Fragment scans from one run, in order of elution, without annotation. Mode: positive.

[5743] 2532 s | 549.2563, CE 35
175.1621 170
192.9847 226
211.0352 999
254.9202 163
301.1476 336
323.2417 82
372.9645 650
387.1091 144
530.2610 151
531.2517 445

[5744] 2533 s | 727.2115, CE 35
271.0973 999
403.1349 52
433.1058 894
565.1740 949

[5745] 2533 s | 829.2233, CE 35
286.1563 91
301.0887 999

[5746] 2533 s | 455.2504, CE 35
273.0691 747
275.3407 64
291.1538 820
369.1492 61
390.0825 141
393.1363 130
411.2516 999
413.6744 63
427.2570 60
437.1869 715

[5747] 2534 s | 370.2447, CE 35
162.9759 999

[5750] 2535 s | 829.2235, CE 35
286.0952 97
301.0742 999

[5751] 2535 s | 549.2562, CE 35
175.2184 141
193.0392 166
211.1452 999
301.2473 227
373.0569 885
374.0699 196
387.3013 120
505.5115 103
531.1935 474
532.2922 376

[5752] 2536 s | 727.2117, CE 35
271.0713 999
403.2357 44
433.1682 894
565.1418 977

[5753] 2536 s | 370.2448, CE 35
162.9723 999

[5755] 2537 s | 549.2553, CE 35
175.1060 101
193.0666 302
211.0949 999
301.1457 331
373.0222 750
374.3885 78
387.6907 72
531.2146 372
532.2958 224
540.9620 71

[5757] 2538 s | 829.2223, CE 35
286.1510 88
301.0777 999

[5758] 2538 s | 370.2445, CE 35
162.9896 999

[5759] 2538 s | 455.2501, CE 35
231.1927 118
255.1710 111
273.1419 281
369.2273 111
390.9865 110
393.3378 129
411.2831 999
426.6918 153
427.3291 235
437.2416 638

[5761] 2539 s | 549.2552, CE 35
175.2138 132
193.1306 250
211.0987 999
301.0763 357
302.2788 96
373.1231 974
485.4839 202
513.2590 168
531.2710 618
532.3488 174

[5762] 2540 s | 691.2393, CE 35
241.0850 206
259.2297 315
271.1774 217
421.2341 999

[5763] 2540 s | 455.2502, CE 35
130.9417 101
273.1551 159
291.1359 189
373.2435 130
381.2009 102
383.2841 102
411.2424 999
419.4503 140
437.2828 869
446.2812 215

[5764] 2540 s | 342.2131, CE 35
162.9951 999
323.2959 47
324.0771 91
324.7364 245

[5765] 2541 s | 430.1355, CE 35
230.9642 907
248.9748 999
267.1613 306
273.0957 263
291.1231 434
377.0591 371
394.9036 731
411.3485 887
412.4713 350
413.0886 279

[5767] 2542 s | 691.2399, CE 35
241.1507 173
259.1086 293
271.1001 417
289.1410 67
385.3121 49
403.2465 53
421.2321 999
541.3985 76
559.2966 84

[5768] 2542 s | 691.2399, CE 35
241.1104 189
259.1525 309
271.1432 480
272.1662 60
289.2570 82
403.2429 71
421.2338 999
422.3312 154
541.2971 90
559.2648 99

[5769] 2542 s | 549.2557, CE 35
303.1204 879
311.0914 232
341.1995 95
343.2316 85
369.1805 100
375.2213 371
419.1835 94
507.2054 207
515.1414 168
533.3112 999

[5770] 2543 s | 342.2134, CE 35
163.0091 999

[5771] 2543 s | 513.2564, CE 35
294.0641 179
321.2976 245
329.2377 360
351.1300 622
381.0383 187
414.0004 231
435.4697 213
469.2661 695
495.2565 999
496.1186 327

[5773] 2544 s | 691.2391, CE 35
259.1695 172
271.1325 999
272.1503 120
289.1605 182
385.2521 126
403.3097 143
421.2277 944
422.3198 149
541.2895 238
559.2556 267

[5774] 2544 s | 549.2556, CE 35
174.9787 77
303.0950 519
311.2087 262
375.2201 312
387.2418 82
485.8250 207
486.5753 113
515.2861 152
533.1707 999
535.9210 85

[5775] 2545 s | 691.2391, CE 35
271.2138 999
272.1627 609
289.1484 185
403.2393 140
404.2372 135
421.2520 555
422.2712 670
423.2437 164
542.2744 323
560.2993 375

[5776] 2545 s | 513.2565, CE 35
321.1534 247
349.2536 175
351.0186 310
375.2963 82
427.1673 128
443.3693 92
452.7928 144
469.2198 999
477.3050 112
495.2314 634

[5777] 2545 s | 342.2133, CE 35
163.0553 999
306.0936 45
323.9051 270
329.8867 47

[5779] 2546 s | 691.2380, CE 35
271.1360 999
272.1693 113
289.1393 216
385.2442 132
403.2107 156
421.2618 640
422.3736 95
541.2544 254
559.2657 330
560.3436 77

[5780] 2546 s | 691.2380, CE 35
271.1407 999
272.1803 675
289.1201 209
290.2334 150
386.3490 137
404.2679 157
421.2679 425
422.2407 538
542.2784 298
560.2958 417

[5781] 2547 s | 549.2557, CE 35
181.0615 223
303.1987 650
311.1804 642
375.2761 422
379.2704 173
387.1614 276
507.2416 437
532.2369 173
533.2408 999
541.7919 267

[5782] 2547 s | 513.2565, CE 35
179.0867 74
333.3870 153
335.3076 95
351.2155 250
427.2068 107
469.3560 637
470.1210 84
473.5524 145
488.0478 120
495.2823 999

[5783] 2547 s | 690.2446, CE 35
252.1837 60
270.1510 999
271.1077 181
288.2283 269
384.1852 124
402.3823 161
420.2275 652
457.3329 84
540.2623 348
558.2646 456

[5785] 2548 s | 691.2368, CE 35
271.1528 999
272.1500 759
289.1236 201
421.2564 391
422.2266 511
423.2142 178
542.2969 302
543.3391 163
560.3117 425
561.3250 175

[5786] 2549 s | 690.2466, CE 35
270.2062 999
271.1234 334
288.2615 206
384.1780 138
402.3258 131
420.3113 622
421.2467 112
540.2404 375
541.3150 87
558.3375 542

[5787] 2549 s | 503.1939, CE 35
275.2311 74
311.2374 434
323.1896 999
341.0475 203
371.3663 518
441.4388 140
457.2069 228
459.2824 88
484.3121 796
485.4041 891

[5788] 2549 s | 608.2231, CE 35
205.0887 402
247.1947 387
289.1416 262
375.1014 112
393.0756 427
410.8318 211
429.1238 331
589.3050 335
590.5414 140
591.4155 999

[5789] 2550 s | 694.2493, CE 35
271.1511 999
272.1629 868
273.1474 581
289.1811 193
421.2778 365
422.2952 459
423.2785 566
543.2713 445
560.4229 182
561.3091 478

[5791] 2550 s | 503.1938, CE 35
160.9813 51
291.1106 74
311.2145 303
323.1608 999
341.1719 294
371.3428 106
457.2562 54
484.2360 195
485.3322 394

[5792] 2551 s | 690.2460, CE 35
270.2769 898
271.2114 999
402.1838 148
420.2072 254
541.3289 376
543.4620 148
558.5350 138
559.5010 524
564.9868 138
672.3834 339

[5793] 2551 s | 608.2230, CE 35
205.0494 509
247.1244 537
289.1232 516
374.9067 136
393.0315 999
410.9937 281
428.8976 917
589.2213 278
590.2800 443
591.3775 797

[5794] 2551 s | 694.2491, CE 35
271.1629 999
272.1814 815
273.1714 572
289.1393 211
405.3369 181
421.2513 296
422.2599 451
423.2726 555
543.3037 419
561.2977 559

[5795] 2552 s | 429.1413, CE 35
267.1458 666
307.1255 478
315.1758 306
345.3369 379
367.4076 479
382.9778 330
384.1919 356
385.7083 597
410.2573 999
411.3153 769

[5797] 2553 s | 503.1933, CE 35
161.0476 75
187.1033 74
311.1843 371
323.2186 999
341.1063 295
371.3463 71
459.4113 65
484.3080 208
485.3155 390
492.5348 74

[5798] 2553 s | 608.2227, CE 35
205.0854 565
247.0150 624
289.1166 518
374.9908 133
392.9514 999
410.9246 364
428.8685 584
589.3824 199
590.3312 109
591.3907 612

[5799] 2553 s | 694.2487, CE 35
271.1242 999
272.1573 705
273.1357 499
289.1638 191
421.2632 332
422.2350 441
423.2374 580
543.2872 468
560.3974 184
561.3317 531

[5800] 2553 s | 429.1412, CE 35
247.0760 286
265.9599 135
321.2810 155
369.3445 205
379.4005 237
398.0065 135
401.3366 177
410.2397 243
411.3084 999
412.4569 153

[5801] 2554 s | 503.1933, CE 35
161.0867 73
291.1477 57
292.1853 93
311.1625 175
312.1296 401
323.1790 503
324.2468 999
341.2612 149
342.2332 191
486.2382 209

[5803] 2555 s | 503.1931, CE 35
161.1057 72
175.1023 87
311.2413 268
312.2684 334
323.1610 481
324.2365 999
341.2069 145
342.2192 256
485.4518 63
486.2893 206

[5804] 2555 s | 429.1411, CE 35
141.9495 337
267.3124 478
326.8182 450
344.0833 317
369.2874 355
385.3365 297
389.9564 337
404.9533 457
411.2157 999
413.4631 337

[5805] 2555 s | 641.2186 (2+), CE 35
291.1225 45
301.1330 60
317.2448 444
420.9553 129
465.0676 66
580.9377 87
605.3312 210
622.6588 248
623.4120 999

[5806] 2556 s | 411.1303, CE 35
271.1110 171
289.1597 214
291.3428 210
305.3159 94
307.2879 108
347.2609 108
367.2905 453
378.9414 101
393.2333 999
396.4074 129

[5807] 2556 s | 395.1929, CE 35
217.1335 153
225.0422 91
233.1237 205
253.2960 90
283.2068 86
291.3383 187
351.2944 399
359.1879 111
372.7675 127
377.1601 999

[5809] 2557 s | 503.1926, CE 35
161.0362 119
175.1012 93
311.1256 337
312.2109 386
323.1383 931
324.2361 999
341.0696 219
342.1930 237
485.2196 83
486.3127 107

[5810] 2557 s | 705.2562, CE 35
271.1525 127
285.1006 215
303.2645 160
399.2243 40
417.3458 96
435.3318 999
555.3412 96
573.2275 344
687.3853 44

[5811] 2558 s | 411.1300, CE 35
204.7599 130
261.2835 115
290.7068 92
328.2114 107
364.3922 93
375.2452 149
386.0133 144
388.2823 100
393.0778 999
401.6718 137

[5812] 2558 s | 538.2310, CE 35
311.1166 229
323.1256 168
341.1951 269
359.0562 180
502.9083 999

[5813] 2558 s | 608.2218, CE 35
205.0857 141
271.1253 227
290.2242 91
389.2919 157
393.1525 355
429.9785 102
433.2252 413
565.2217 196
591.2100 999
599.7657 134

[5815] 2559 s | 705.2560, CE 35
261.1422 41
271.1444 107
285.2391 209
303.1869 126
417.2883 115
435.3101 999
555.3773 137
573.2800 318

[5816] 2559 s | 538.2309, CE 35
311.1710 177
323.1476 157
341.1878 251
358.9392 146
502.9103 999

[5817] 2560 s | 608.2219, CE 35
248.2178 183
271.1750 308
389.2190 219
393.1493 354
394.1681 430
411.9777 346
429.9157 234
433.3464 497
565.4105 196
591.3134 999

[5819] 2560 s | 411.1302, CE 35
203.1248 398
288.2605 164
291.0799 361
312.0577 342
317.2697 145
351.1861 263
365.3354 145
367.1800 524
375.2138 440
393.1664 999

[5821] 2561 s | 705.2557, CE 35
261.2056 43
271.1594 134
285.2184 212
303.2251 181
417.2980 105
434.4011 47
435.4009 999
555.2894 144
573.2858 383

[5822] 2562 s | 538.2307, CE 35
311.2076 273
323.1632 208
341.0735 330
359.0832 150
502.3795 164
503.0039 999

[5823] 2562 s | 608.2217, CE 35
271.1983 217
289.2131 199
393.3508 120
394.0677 179
429.0222 157
430.0048 169
433.2323 244
447.2490 87
565.4732 128
591.3541 999

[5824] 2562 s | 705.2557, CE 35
271.1238 126
285.1699 250
303.1726 192
417.2769 103
435.2850 999
436.3393 167
555.3074 101
573.2755 325
574.2885 86

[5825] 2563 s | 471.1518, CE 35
283.0847 167
289.0758 243
309.0476 235
320.8673 283
361.1431 168
409.4461 170
427.3074 908
452.2859 352
453.3063 999
461.8842 173

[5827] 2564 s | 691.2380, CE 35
253.1667 62
271.0943 999
289.1705 196
379.1755 61
385.3227 131
403.2780 156
421.2037 510
457.2234 46
541.3058 291
559.2797 308

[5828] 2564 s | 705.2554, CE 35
261.2348 45
271.0730 99
285.1281 235
303.1953 181
417.2308 93
435.2870 999
436.2643 165
555.3218 122
573.3091 316
574.3971 68

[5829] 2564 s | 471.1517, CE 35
289.1990 189
308.6772 262
317.0121 121
333.3518 217
410.9631 222
426.2707 131
427.3294 573
434.2578 104
452.4365 549
453.3838 999

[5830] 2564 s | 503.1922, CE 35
311.1835 200
312.2296 361
313.2496 280
323.1454 543
324.2397 999
325.1877 839
341.0878 145
342.0967 200
343.1562 247
487.3444 247

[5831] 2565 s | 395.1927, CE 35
273.1896 66
289.1311 67
289.9783 65
291.2962 248
350.3106 63
351.3681 133
367.2773 79
377.1478 999
378.9297 97
380.1983 53

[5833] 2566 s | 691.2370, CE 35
253.1344 50
271.1183 999
289.1125 207
379.2202 47
385.2964 134
403.2121 149
421.2196 496
541.3554 278
559.2815 304
673.2990 50

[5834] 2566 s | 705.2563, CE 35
261.2084 48
271.1731 107
285.1803 243
303.2650 182
417.2868 115
435.2938 999
436.3331 155
555.3145 124
573.2518 361
574.3782 88

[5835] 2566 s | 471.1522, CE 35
289.1651 226
333.2517 305
349.2408 125
361.3156 125
410.7624 117
426.6663 370
427.3877 549
439.1305 135
452.2549 206
453.3403 999

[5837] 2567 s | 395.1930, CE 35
255.0884 71
273.1954 118
273.9945 89
291.1772 316
352.3193 169
364.3357 76
367.2690 339
368.3804 110
377.1780 999
379.1252 76

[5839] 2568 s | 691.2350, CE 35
253.1397 63
271.0956 999
289.2105 184
379.2169 50
385.1886 140
403.3158 149
421.2087 481
457.1572 51
541.3007 284
559.2407 302

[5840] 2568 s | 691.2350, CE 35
271.1501 999
272.1347 122
289.1421 217
385.2308 140
403.2551 164
421.2570 539
541.2507 264
542.3447 74
559.2574 280
560.3531 71

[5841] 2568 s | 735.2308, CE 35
271.1015 50
297.1724 52
315.1940 176
333.2506 256
411.1407 83
429.3206 49
447.2798 57
465.2090 202
603.2362 999

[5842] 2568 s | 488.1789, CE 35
162.9610 190
271.1499 47
289.1134 350
306.2753 54
307.0449 744
469.2752 158
470.0966 156
470.7094 999

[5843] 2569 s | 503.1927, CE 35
311.1876 345
312.2003 361
313.1942 450
323.2443 454
324.2524 949
325.2666 999
342.1035 195
343.1576 290
461.2711 136
487.2830 489

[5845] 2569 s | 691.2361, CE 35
271.1552 999
272.1718 127
289.1345 211
385.2134 149
403.2292 172
421.2288 542
422.2941 85
541.2726 269
559.2438 318
560.3003 83

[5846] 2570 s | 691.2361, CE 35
271.1419 999
272.1572 781
273.1820 195
289.1372 169
290.2230 162
404.2494 163
421.2574 398
422.2136 548
542.2710 332
560.2489 388

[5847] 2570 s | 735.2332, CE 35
271.1687 73
297.2614 55
315.2481 181
333.1304 319
411.2325 87
429.3169 52
447.1785 64
465.3081 224
602.5840 97
603.3138 999

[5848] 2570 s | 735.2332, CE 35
271.1242 65
297.2238 67
315.1321 208
333.1910 310
411.2639 84
429.3040 48
447.3145 58
465.2454 241
603.2686 999
604.3059 161

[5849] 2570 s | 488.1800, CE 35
162.8765 140
288.3166 52
289.0199 372
307.0060 999
325.1914 60
333.2278 42
335.2412 94
469.4351 124
470.1196 73
470.8161 981

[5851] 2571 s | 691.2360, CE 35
271.1237 999
272.1364 121
289.2251 208
385.2448 155
403.2332 174
421.2682 547
541.2687 267
542.3488 88
559.2679 303
560.2996 82

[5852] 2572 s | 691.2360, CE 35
271.1473 999
272.1519 748
289.1703 226
290.2543 131
386.2973 125
404.3118 168
421.2660 389
422.2676 494
542.2897 326
560.2896 461

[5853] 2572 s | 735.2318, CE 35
271.1409 65
297.1202 62
315.2757 168
333.1799 267
411.2397 75
429.2536 45
447.2925 50
465.2889 165
585.2966 41
603.2194 999

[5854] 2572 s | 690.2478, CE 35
270.2303 999
271.1020 121
288.2712 457
366.2758 89
402.2649 258
420.3443 385
420.9725 57
540.2532 257
558.2024 544
600.1150 141

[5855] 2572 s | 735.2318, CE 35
271.1116 59
297.1944 70
315.1696 220
333.1784 330
411.2318 104
429.2968 57
447.2291 67
465.2763 237
603.2642 999
604.2688 280

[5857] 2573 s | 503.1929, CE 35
161.0691 53
291.1201 62
311.1091 379
323.2294 999
341.2101 244
485.2833 133

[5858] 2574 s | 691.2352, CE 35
271.1440 999
272.1553 771
273.1507 177
289.1758 221
386.2098 154
421.2430 413
422.2565 555
542.3110 341
560.2960 394
561.3038 166

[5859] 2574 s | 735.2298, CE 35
271.1207 69
297.2288 73
315.1632 223
333.1987 322
411.2316 97
429.2581 57
447.2288 73
465.2531 220
603.2743 999
604.2475 241

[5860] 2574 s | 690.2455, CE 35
252.2066 80
270.1096 999
271.1014 161
288.1441 210
379.1221 72
384.2570 178
402.3598 218
420.2123 615
540.3071 423
558.3867 386

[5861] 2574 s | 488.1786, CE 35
162.8686 180
288.9184 376
306.9389 951
469.8763 212
470.7057 999

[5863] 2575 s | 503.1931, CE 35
161.0056 114
175.0280 62
291.2902 90
311.2387 418
323.2236 999
341.1711 266
485.1423 177

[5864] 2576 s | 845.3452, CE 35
525.1446 79
629.3160 196
651.3702 463
655.2075 304
682.5592 120
683.3628 363
687.2816 385
795.4819 118
812.4785 259
813.3411 999

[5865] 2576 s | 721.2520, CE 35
271.1596 999
289.2157 241
301.2095 203
385.2795 123
403.3043 150
421.2820 599
487.2560 79
571.2866 316
589.2835 381
703.5346 76

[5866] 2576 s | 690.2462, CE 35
270.1433 999
271.1014 249
288.2644 234
384.2689 175
402.2719 210
420.2552 592
421.3088 68
457.2069 71
540.1922 294
558.3278 402

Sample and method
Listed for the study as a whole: Petroselinum crispum, blank sample
MS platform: LTQ-FT (Thermo Fisher Scientific)
Run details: treatment: cultivation shelf grown, 15N labeled; cultivar: Paramount; tissue: shoot; organism: Petroselinum crispum
Title: LC-MS analysis of parsley
